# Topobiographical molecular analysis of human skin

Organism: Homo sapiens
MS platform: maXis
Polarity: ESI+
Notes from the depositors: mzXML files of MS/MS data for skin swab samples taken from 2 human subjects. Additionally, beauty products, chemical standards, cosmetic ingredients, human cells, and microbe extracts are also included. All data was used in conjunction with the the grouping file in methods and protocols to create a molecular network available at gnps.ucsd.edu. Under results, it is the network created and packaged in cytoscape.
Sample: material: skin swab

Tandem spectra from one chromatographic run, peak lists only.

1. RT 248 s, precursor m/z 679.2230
**small** 131.0817 / 149.0621 / 149.1325 / 167.0923 / 176.1211 / 204.1043 / 234.1466 / 337.1948 / 339.1093 / 349.2008 / 443.1807 / 524.7441 / 677.3829
**medium** 338.1035 / 366.1389 / 367.1387
**large** 337.1017 / 365.1333

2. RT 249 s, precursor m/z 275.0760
**large** 125.0311 / 125.0577 / 131.0804 / 133.0911 / 135.1113 / 147.1169 / 159.1377 / 165.0733 / 167.1103 / 170.0531 / 190.0865 / 203.1085 / 207.1061 / 233.1104 / 245.1395 / 257.2426 / 273.1381 / 273.1727

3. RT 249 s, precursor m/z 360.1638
**small** 106.0342 / 340.2512 / 340.2842
**medium** 105.0319 / 164.0759
**large** 163.0734

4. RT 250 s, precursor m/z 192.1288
**small** 100.0712 / 105.0325 / 107.0853 / 118.0624 / 120.0507 / 149.9590 / 157.1825 / 161.0540
**large** 119.0475

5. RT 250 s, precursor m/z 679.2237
**small** 121.0594 / 335.1802 / 367.1408 / 421.9125 / 465.2851
**medium** 338.1055 / 366.1372
**large** 337.1036 / 365.1331

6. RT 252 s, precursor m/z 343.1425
**small** 155.1033 / 223.1624 / 271.1688
**medium** 105.0318 / 164.0767
**large** 163.0732

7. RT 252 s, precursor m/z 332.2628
**small** 93.0682 / 106.0354 / 109.0612 / 112.0841 / 151.0941 / 170.1206 / 205.1225 / 218.1302 / 281.0561 / 297.2071 / 299.0597 / 314.2621 / 315.2713 / 316.1946 / 326.1673
**medium** 105.0319 / 150.0631
**large** 149.0581

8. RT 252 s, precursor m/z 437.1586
**small** 103.0525 / 105.0674 / 116.0590 / 137.0934 / 193.0474 / 435.1929
**medium** 91.0538 / 201.1200 / 225.0752 / 235.1305 / 293.1309 / 317.1324 / 318.1319 / 378.1589 / 379.1644 / 401.2168
**large** 377.1545 / 435.2635

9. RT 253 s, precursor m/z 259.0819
**large** 103.0742 / 117.0915 / 133.1026 / 139.1190 / 141.9851 / 145.0269 / 159.0976 / 163.0695 / 163.1403 / 173.1541 / 185.0629 / 227.1270 / 227.1569 / 243.1267 / 245.0971 / 245.1378 / 257.1111 / 257.2447

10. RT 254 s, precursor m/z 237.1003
**small** 106.0355 / 109.0965 / 116.0783 / 123.0449 / 155.0586 / 160.1224 / 165.0530 / 179.1446 / 191.0444 / 195.0331 / 207.0461 / 215.0550 / 228.0573
**medium** 97.0627 / 115.0721 / 198.0489
**large** 105.0331 / 163.0732

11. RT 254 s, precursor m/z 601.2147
**small** 105.0725 / 109.0612 / 125.0578 / 133.0842 / 137.0538 / 197.1127 / 203.1086 / 258.0779 / 343.1731 / 367.1405 / 437.1411 / 475.9554 / 576.0469 / 599.2199
**medium** 259.0928 / 261.1080 / 366.1363
**large** 365.1330

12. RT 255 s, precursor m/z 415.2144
**medium** 101.0981 / 113.0967 / 119.0856 / 125.0939 / 191.0829 / 201.0878 / 202.0729 / 213.1154 / 236.1039 / 245.1416 / 259.0946 / 262.1137 / 349.1005 / 361.2278
**large** 171.0965 / 189.1137 / 227.1267 / 261.1071
